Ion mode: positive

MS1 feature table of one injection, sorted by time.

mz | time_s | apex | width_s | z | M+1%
113.966 | 728 | 4.6e1 | 19 | - | -
143.961 | 729 | 3.7e1 | 12 | - | -
165.990 | 729 | 1.3e1 | 5 | - | -
141.962 | 729 | 3.8e1 | 5 | - | -
350.328 | 729 | 1.7e1 | 3 | - | -
424.374 | 730 | 1.7e1 | 4 | - | -
141.002 | 730 | 2.3e1 | 8 | - | -
817.514 | 730 | 1.5e1 | 3 | - | -
110.521 | 730 | 1.1e1 | 6 | - | -
349.296 | 731 | 2.2e1 | 8 | - | -
142.990 | 731 | 1.1e1 | 4 | - | -
112.964 | 731 | 9.1e0 | 4 | - | -
130.971 | 732 | 1.6e1 | 4 | - | -
130.010 | 732 | 1.1e1 | 14 | - | -
111.522 | 733 | 3.6e1 | 27 | - | -
277.191 | 733 | 3.0e1 | 9 | - | -
158.004 | 733 | 2.1e1 | 5 | - | -
243.892 | 733 | 1.5e1 | 3 | - | -
580.299 | 734 | 1.3e1 | 4 | - | -
371.289 | 734 | 2.3e1 | 8 | - | -
394.355 | 735 | 1.0e1 | 5 | - | -
169.983 | 735 | 9.1e0 | 7 | - | -
532.380 | 735 | 8.1e0 | 7 | - | -
141.961 | 737 | 4.2e1 | 8 | - | -
241.887 | 738 | 2.0e1 | 4 | - | -
223.996 | 738 | 1.3e1 | 5 | - | -
137.963 | 738 | 1.3e1 | 5 | - | -
102.511 | 738 | 8.1e0 | 5 | - | -
241.895 | 738 | 1.4e1 | 5 | - | -
113.019 | 739 | 2.1e1 | 6 | - | -
401.296 | 739 | 1.2e1 | 4 | - | -
101.509 | 739 | 1.1e1 | 8 | - | -
110.020 | 740 | 3.8e1 | 125 | - | -
140.996 | 740 | 2.4e1 | 4 | - | -
112.516 | 740 | 1.7e1 | 4 | - | -
141.992 | 741 | 1.4e1 | 8 | - | -
415.229 | 741 | 8.1e0 | 9 | - | -
128.952 | 741 | 1.6e1 | 12 | - | -
117.966 | 741 | 1.3e1 | 7 | - | -
140.958 | 742 | 9.8e0 | 2 | - | -
182.961 | 743 | 1.6e1 | 4 | - | -
371.274 | 743 | 1.2e1 | 7 | - | -
213.896 | 743 | 8.1e0 | 4 | - | -
184.991 | 744 | 4.0e1 | 29 | - | -
117.962 | 744 | 1.2e1 | 14 | - | -
401.281 | 744 | 8.1e0 | 5 | - | -
144.985 | 744 | 1.2e1 | 8 | - | -
165.993 | 745 | 1.6e1 | 10 | - | -
243.894 | 745 | 1.6e1 | 6 | - | -
313.912 | 745 | 1.1e1 | 4 | - | -
156.992 | 746 | 1.2e1 | 3 | - | -
184.988 | 747 | 3.5e1 | 5 | - | -
241.888 | 747 | 1.8e1 | 4 | - | -
335.269 | 747 | 1.7e1 | 4 | - | -
128.957 | 747 | 1.4e1 | 6 | - | -
143.964 | 748 | 4.3e1 | 25 | - | -
130.971 | 748 | 1.7e1 | 17 | - | -
158.007 | 748 | 1.5e1 | 9 | - | -
144.981 | 748 | 1.2e1 | 5 | - | -
141.961 | 749 | 2.8e1 | 20 | - | -
101.072 | 749 | 1.5e1 | 14 | - | -
101.511 | 749 | 9.1e0 | 9 | - | -
141.964 | 749 | 4.2e1 | 15 | - | -
380.340 | 749 | 1.2e1 | 6 | - | -
115.967 | 750 | 3.1e1 | 42 | - | -
241.891 | 750 | 1.7e1 | 7 | - | -
144.988 | 750 | 1.1e1 | 5 | - | -
165.992 | 751 | 2.3e1 | 9 | - | -
223.992 | 751 | 1.5e1 | 6 | - | -
512.418 | 751 | 1.6e1 | 5 | - | -
156.984 | 751 | 1.0e1 | 4 | - | -
145.958 | 752 | 2.1e1 | 3 | - | -
313.902 | 754 | 8.1e0 | 6 | - | -
165.987 | 754 | 1.3e1 | 8 | - | -
100.012 | 755 | 1.6e1 | 4 | - | -
243.886 | 755 | 1.5e1 | 5 | - | -
158.965 | 756 | 4.4e1 | 15 | - | -
279.158 | 756 | 9.1e0 | 4 | - | -
512.417 | 756 | 1.9e1 | 11 | - | -
101.071 | 756 | 1.6e1 | 5 | - | -
125.971 | 758 | 1.5e1 | 5 | - | -
380.331 | 758 | 9.1e0 | 4 | - | -
142.998 | 758 | 8.4e0 | 4 | - | -
223.990 | 758 | 1.5e1 | 6 | - | -
839.510 | 759 | 9.1e0 | 5 | - | -
158.003 | 759 | 1.4e1 | 6 | - | -
245.883 | 759 | 1.1e1 | 5 | - | -
149.026 | 760 | 2.2e1 | 13 | - | -
101.075 | 760 | 1.5e1 | 13 | - | -
138.982 | 760 | 9.1e0 | 6 | - | -
182.964 | 761 | 2.5e1 | 3 | - | -
468.403 | 761 | 1.4e1 | 4 | - | -
130.014 | 761 | 8.9e0 | 9 | - | -
284.911 | 761 | 9.1e0 | 6 | - | -
145.958 | 762 | 1.7e1 | 9 | - | -
158.007 | 762 | 1.5e1 | 4 | - | -
159.973 | 762 | 1.0e1 | 4 | - | -
241.888 | 763 | 1.9e1 | 7 | - | -
140.956 | 763 | 1.2e1 | 8 | - | -
243.890 | 763 | 2.3e1 | 6 | - | -
117.965 | 764 | 1.1e1 | 7 | - | -
186.973 | 765 | 4.2e1 | 5 | - | -
473.345 | 765 | 1.8e1 | 4 | - | -
182.972 | 766 | 2.7e1 | 8 | - | -
165.996 | 766 | 1.2e1 | 5 | - | -
223.990 | 766 | 1.5e1 | 6 | - | -
101.075 | 767 | 1.3e1 | 5 | - | -
128.955 | 768 | 1.8e1 | 8 | - | -
438.393 | 768 | 9.1e0 | 5 | - | -
489.272 | 768 | 8.1e0 | 3 | - | -
473.355 | 768 | 1.3e1 | 7 | - | -
243.892 | 769 | 1.9e1 | 5 | - | -
839.510 | 769 | 1.4e1 | 6 | - | -
153.966 | 769 | 1.1e1 | 3 | - | -
149.028 | 769 | 9.8e0 | 7 | - | -
429.328 | 770 | 2.3e1 | 11 | - | -
145.962 | 770 | 1.7e1 | 4 | - | -
178.997 | 770 | 9.1e0 | 6 | - | -
241.887 | 770 | 2.0e1 | 5 | - | -
407.339 | 770 | 1.6e1 | 9 | - | -
117.959 | 770 | 8.9e0 | 3 | - | -
335.274 | 771 | 1.3e1 | 4 | - | -
140.999 | 772 | 2.7e1 | 6 | - | -
385.298 | 772 | 2.0e1 | 8 | - | -
101.071 | 772 | 1.1e1 | 5 | - | -
429.319 | 773 | 2.8e1 | 5 | - | -
337.280 | 773 | 4.6e1 | 9 | - | -
839.501 | 773 | 1.6e1 | 4 | - | -
363.312 | 774 | 1.9e1 | 7 | - | -
509.285 | 774 | 1.8e1 | 7 | - | -
137.964 | 774 | 1.2e1 | 7 | - | -
130.972 | 774 | 1.1e1 | 9 | - | -
143.962 | 776 | 3.9e1 | 5 | - | -
138.977 | 776 | 1.4e1 | 5 | - | -
473.338 | 777 | 1.3e1 | 5 | - | -
364.329 | 777 | 1.3e1 | 5 | - | -
614.479 | 777 | 1.0e1 | 5 | - | -
245.887 | 777 | 9.1e0 | 2 | - | -
840.504 | 777 | 1.2e1 | 3 | - | -
241.891 | 778 | 2.6e1 | 9 | - | -
340.368 | 778 | 2.0e1 | 6 | - | -
385.296 | 778 | 1.8e1 | 4 | - | -
128.953 | 778 | 1.8e1 | 9 | - | -
429.323 | 778 | 1.6e1 | 4 | - | -
114.016 | 778 | 1.4e1 | 2 | - | -
143.966 | 779 | 4.1e1 | 6 | - | -
817.517 | 779 | 1.7e1 | 8 | - | -
158.965 | 780 | 3.8e1 | 5 | - | -
140.996 | 780 | 2.9e1 | 11 | - | -
241.887 | 780 | 1.8e1 | 7 | - | -
100.963 | 780 | 8.1e0 | 10 | - | -
223.993 | 780 | 2.0e1 | 20 | - | -
895.442 | 780 | 1.2e1 | 5 | - | -
408.359 | 780 | 1.0e1 | 4 | - | -
337.276 | 781 | 4.4e1 | 4 | - | -
141.986 | 781 | 2.9e1 | 11 | - | -
839.512 | 782 | 2.0e1 | 6 | - | -
465.212 | 782 | 9.7e0 | 3 | - | -
154.970 | 782 | 1.2e1 | 5 | - | -
549.413 | 782 | 1.1e1 | 5 | - | -
111.520 | 783 | 4.2e1 | 7 | - | -
101.508 | 783 | 1.2e1 | 6 | - | -
178.988 | 783 | 1.0e1 | 4 | - | -
130.970 | 783 | 9.1e0 | 4 | - | -
145.960 | 784 | 1.5e1 | 3 | - | -
313.915 | 784 | 1.4e1 | 3 | - | -
284.915 | 784 | 1.0e1 | 8 | - | -
149.024 | 784 | 8.9e0 | 3 | - | -
243.890 | 784 | 2.3e1 | 8 | - | -
840.498 | 784 | 1.2e1 | 4 | - | -
890.568 | 784 | 1.0e1 | 6 | - | -
531.412 | 785 | 2.0e1 | 8 | - | -
101.077 | 785 | 1.4e1 | 4 | - | -
244.889 | 785 | 8.1e0 | 6 | - | -
115.969 | 786 | 2.7e1 | 6 | - | -
182.972 | 786 | 2.6e1 | 5 | - | -
839.502 | 786 | 2.1e1 | 12 | - | -
117.963 | 786 | 1.1e1 | 8 | - | -
130.974 | 786 | 1.0e1 | 9 | - | -
145.956 | 787 | 1.8e1 | 7 | - | -
141.990 | 787 | 2.9e1 | 5 | - | -
364.349 | 788 | 1.1e1 | 4 | - | -
114.013 | 788 | 1.0e1 | 3 | - | -
465.727 | 788 | 9.1e0 | 5 | - | -
158.963 | 788 | 2.9e1 | 4 | - | -
817.508 | 789 | 1.4e1 | 8 | - | -
284.911 | 789 | 1.3e1 | 2 | - | -
113.966 | 790 | 2.6e1 | 11 | - | -
140.959 | 790 | 1.1e1 | 8 | - | -
840.467 | 790 | 1.1e1 | 5 | - | -
178.993 | 790 | 8.2e0 | 5 | - | -
141.961 | 790 | 2.5e1 | 4 | - | -
182.189 | 790 | 8.6e0 | 6 | - | -
394.360 | 790 | 8.1e0 | 5 | - | -
711.478 | 791 | 8.1e0 | 4 | - | -
101.507 | 791 | 8.1e0 | 3 | - | -
142.991 | 791 | 1.5e1 | 5 | - | -
115.967 | 793 | 2.4e1 | 5 | - | -
284.915 | 793 | 1.5e1 | 6 | - | -
140.953 | 793 | 1.2e1 | 5 | - | -
182.965 | 794 | 2.4e1 | 2 | - | -
223.994 | 794 | 2.1e1 | 7 | - | -
117.967 | 794 | 1.2e1 | 6 | - | -
241.893 | 794 | 2.3e1 | 3 | - | -
840.499 | 795 | 1.2e1 | 4 | 1 | 67
158.004 | 795 | 1.0e1 | 4 | - | -
429.315 | 795 | 9.1e0 | 9 | - | -
158.966 | 795 | 3.5e1 | 12 | - | -
145.959 | 796 | 2.3e1 | 4 | - | -
817.506 | 796 | 1.3e1 | 6 | - | -
341.273 | 796 | 9.1e0 | 4 | - | -
165.991 | 797 | 1.8e1 | 14 | - | -
125.965 | 797 | 1.1e1 | 6 | - | -
337.278 | 799 | 1.6e1 | 9 | - | -
140.958 | 800 | 1.1e1 | 6 | - | -
142.990 | 800 | 1.8e1 | 5 | - | -
100.015 | 800 | 1.3e1 | 4 | - | -
140.963 | 800 | 1.1e1 | 5 | - | -
130.969 | 801 | 8.1e0 | 6 | - | -
141.960 | 802 | 2.8e1 | 4 | - | -
101.509 | 802 | 1.4e1 | 11 | - | -
156.989 | 802 | 1.5e1 | 5 | - | -
117.965 | 802 | 1.3e1 | 8 | - | -
482.400 | 802 | 1.1e1 | 4 | - | -
101.073 | 803 | 1.9e1 | 14 | - | -
526.429 | 803 | 1.3e1 | 6 | - | -
158.965 | 804 | 3.0e1 | 6 | - | -
137.969 | 804 | 2.1e1 | 6 | - | -
145.957 | 804 | 2.8e1 | 7 | - | -
144.987 | 804 | 1.3e1 | 3 | - | -
531.392 | 804 | 1.0e1 | 5 | - | -
182.192 | 804 | 9.1e0 | 6 | - | -
241.886 | 805 | 1.9e1 | 3 | 1 | 21
353.270 | 805 | 1.8e1 | 4 | - | -
128.957 | 805 | 1.3e1 | 4 | - | -
101.010 | 805 | 1.0e1 | 8 | - | -
113.966 | 805 | 2.1e1 | 11 | - | -
817.525 | 805 | 1.7e1 | 10 | - | -
128.953 | 806 | 9.1e0 | 8 | - | -
243.886 | 806 | 3.2e1 | 7 | - | -
243.889 | 807 | 3.4e1 | 25 | - | -
114.017 | 807 | 1.3e1 | 5 | - | -
111.981 | 807 | 9.9e0 | 4 | - | -
113.019 | 807 | 3.1e1 | 5 | - | -
223.992 | 807 | 2.3e1 | 15 | - | -
241.892 | 807 | 2.2e1 | 6 | - | -
284.918 | 807 | 1.7e1 | 15 | - | -
154.998 | 807 | 8.8e0 | 3 | - | -
839.506 | 808 | 3.3e1 | 23 | - | -
110.020 | 808 | 3.2e1 | 37 | - | -
115.967 | 808 | 3.1e1 | 33 | - | -
178.997 | 808 | 8.1e0 | 3 | - | -
158.969 | 809 | 2.8e1 | 7 | - | -
142.993 | 809 | 1.7e1 | 7 | - | -
141.964 | 809 | 3.2e1 | 8 | - | -
482.402 | 809 | 9.1e0 | 3 | - | -
141.987 | 810 | 3.4e1 | 5 | - | -
101.072 | 810 | 1.7e1 | 10 | - | -
491.277 | 811 | 2.4e1 | 11 | - | -
110.980 | 811 | 9.1e0 | 4 | - | -
165.992 | 811 | 1.8e1 | 6 | - | -
509.286 | 811 | 1.6e1 | 3 | - | -
438.387 | 811 | 1.3e1 | 5 | - | -
100.958 | 811 | 8.1e0 | 5 | - | -
270.096 | 812 | 1.7e1 | 3 | - | -
291.602 | 812 | 8.1e0 | 4 | - | -
140.998 | 813 | 4.4e1 | 45 | - | -
145.960 | 813 | 2.5e1 | 5 | - | -
142.994 | 813 | 1.5e1 | 7 | - | -
537.199 | 813 | 1.3e1 | 3 | - | -
895.436 | 814 | 1.3e1 | 3 | - | -
137.965 | 814 | 1.1e1 | 5 | - | -
357.272 | 814 | 8.1e0 | 6 | - | -
447.249 | 814 | 4.3e1 | 5 | - | -
539.189 | 814 | 3.7e1 | 12 | - | -
112.519 | 814 | 3.2e1 | 26 | - | -
509.294 | 814 | 1.9e1 | 4 | - | -
290.610 | 814 | 1.3e1 | 3 | - | -
117.963 | 815 | 1.9e1 | 6 | - | -
114.016 | 815 | 1.2e1 | 7 | - | -
817.505 | 815 | 1.1e1 | 3 | - | -
841.504 | 815 | 9.1e0 | 5 | - | -
270.100 | 815 | 2.5e1 | 9 | - | -
466.270 | 815 | 1.5e1 | 7 | - | -
138.982 | 815 | 1.3e1 | 4 | - | -
182.197 | 815 | 9.1e0 | 7 | - | -
182.968 | 816 | 3.7e1 | 11 | - | -
113.969 | 816 | 1.7e1 | 7 | - | -
443.336 | 816 | 2.0e1 | 7 | - | -
336.328 | 816 | 1.0e1 | 3 | - | -
128.953 | 817 | 8.7e0 | 7 | - | -
539.201 | 817 | 3.3e1 | 4 | - | -
840.507 | 817 | 2.1e1 | 10 | - | -
290.615 | 817 | 1.6e1 | 4 | - | -
145.958 | 818 | 2.4e1 | 6 | - | -
284.914 | 819 | 1.6e1 | 14 | - | -
541.185 | 819 | 1.3e1 | 12 | - | -
137.965 | 819 | 1.1e1 | 3 | - | -
158.001 | 819 | 9.1e0 | 3 | - | -
447.256 | 819 | 3.8e1 | 8 | - | -
101.073 | 819 | 1.7e1 | 7 | - | -
141.985 | 820 | 3.3e1 | 4 | - | -
896.415 | 820 | 8.1e0 | 3 | - | -
138.982 | 821 | 1.0e1 | 5 | - | -
399.303 | 821 | 9.1e0 | 4 | - | -
541.195 | 821 | 1.9e1 | 6 | - | -
114.017 | 821 | 1.3e1 | 3 | - | -
878.641 | 821 | 9.1e0 | 3 | - | -
154.976 | 822 | 1.2e1 | 4 | - | -
290.618 | 822 | 1.0e1 | 6 | - | -
856.532 | 823 | 1.2e1 | 5 | - | -
614.484 | 823 | 9.1e0 | 6 | - | -
302.979 | 823 | 1.2e1 | 3 | - | -
144.987 | 823 | 1.1e1 | 10 | - | -
443.353 | 824 | 1.0e1 | 3 | - | -
178.996 | 824 | 9.1e0 | 6 | - | -
790.583 | 825 | 1.6e1 | 9 | - | -
897.431 | 825 | 1.2e1 | 5 | - | -
156.995 | 825 | 1.2e1 | 5 | - | -
243.891 | 825 | 3.5e1 | 3 | - | -
158.965 | 825 | 2.5e1 | 11 | - | -
241.889 | 825 | 2.0e1 | 13 | - | -
336.324 | 825 | 2.0e1 | 11 | - | -
270.101 | 825 | 9.8e0 | 3 | - | -
524.380 | 827 | 1.2e1 | 4 | - | -
385.293 | 827 | 1.1e1 | 4 | - | -
141.987 | 828 | 3.7e1 | 9 | - | -
182.968 | 828 | 3.5e1 | 5 | - | -
364.342 | 828 | 8.1e0 | 5 | - | -
223.989 | 829 | 2.3e1 | 4 | - | -
897.409 | 829 | 1.8e1 | 5 | 1 | 28
138.979 | 829 | 1.4e1 | 7 | - | -
244.884 | 829 | 8.1e0 | 3 | - | -
243.886 | 830 | 4.1e1 | 2 | - | -
110.021 | 830 | 2.0e1 | 2 | - | -
584.481 | 830 | 1.0e1 | 4 | - | -
256.918 | 830 | 8.1e0 | 4 | - | -
141.000 | 830 | 3.8e1 | 12 | - | -
137.969 | 830 | 1.6e1 | 13 | - | -
244.893 | 830 | 9.1e0 | 5 | - | -
185.990 | 830 | 9.1e0 | 8 | - | -
186.978 | 831 | 2.7e1 | 4 | - | -
115.967 | 831 | 3.2e1 | 42 | - | -
896.423 | 831 | 1.4e1 | 13 | - | -
394.356 | 831 | 8.1e0 | 4 | - | -
658.510 | 832 | 9.8e0 | 3 | - | -
128.960 | 832 | 9.1e0 | 5 | - | -
182.195 | 832 | 8.1e0 | 4 | - | -
468.379 | 832 | 8.1e0 | 3 | - | -
142.993 | 832 | 2.0e1 | 11 | - | -
291.887 | 833 | 9.1e0 | 3 | - | -
839.503 | 833 | 4.6e1 | 7 | 1 | 60
394.362 | 833 | 8.1e0 | 4 | - | -
895.420 | 834 | 2.9e1 | 17 | - | -
443.345 | 834 | 1.0e1 | 5 | - | -
897.433 | 834 | 1.7e1 | 4 | - | -
243.887 | 835 | 3.2e1 | 4 | - | -
223.993 | 835 | 2.2e1 | 7 | - | -
156.997 | 835 | 1.3e1 | 8 | - | -
182.966 | 835 | 3.4e1 | 8 | - | -
145.958 | 836 | 2.6e1 | 19 | - | -
101.508 | 837 | 1.5e1 | 6 | - | -
140.997 | 837 | 4.6e1 | 5 | - | -
702.536 | 837 | 1.1e1 | 7 | - | -
110.018 | 838 | 2.3e1 | 8 | - | -
286.906 | 838 | 1.3e1 | 3 | - | -
110.022 | 839 | 1.8e1 | 7 | - | -
186.986 | 840 | 3.5e1 | 7 | - | -
571.466 | 840 | 1.1e1 | 4 | - | -
125.970 | 840 | 1.0e1 | 5 | - | -
158.001 | 840 | 8.1e0 | 3 | - | -
839.501 | 841 | 3.9e1 | 7 | - | -
114.018 | 841 | 9.1e0 | 8 | - | -
113.968 | 841 | 2.1e1 | 7 | - | -
117.960 | 841 | 1.4e1 | 4 | - | -
141.984 | 842 | 4.4e1 | 6 | - | -
141.000 | 842 | 3.9e1 | 5 | - | -
841.498 | 842 | 1.3e1 | 7 | - | -
897.405 | 842 | 1.0e1 | 5 | - | -
841.522 | 842 | 8.1e0 | 7 | - | -
183.970 | 842 | 8.1e0 | 6 | - | -
186.982 | 843 | 3.9e1 | 3 | - | -
790.592 | 844 | 1.5e1 | 5 | - | -
154.968 | 844 | 1.3e1 | 14 | - | -
243.890 | 845 | 4.6e1 | 11 | - | -
840.522 | 845 | 2.2e1 | 5 | - | -
165.994 | 845 | 1.4e1 | 4 | - | -
313.906 | 845 | 1.0e1 | 10 | - | -
839.508 | 845 | 4.5e1 | 19 | - | -
101.071 | 845 | 2.0e1 | 30 | - | -
443.343 | 845 | 1.4e1 | 3 | - | -
183.970 | 845 | 8.1e0 | 6 | - | -
100.013 | 846 | 2.0e1 | 54 | - | -
606.605 | 846 | 1.0e1 | 5 | - | -
100.961 | 846 | 1.0e1 | 8 | - | -
141.988 | 846 | 3.8e1 | 5 | - | -
856.524 | 846 | 1.6e1 | 12 | - | -
751.514 | 846 | 1.3e1 | 5 | - | -
263.245 | 846 | 1.0e1 | 6 | - | -
182.971 | 847 | 2.8e1 | 5 | - | -
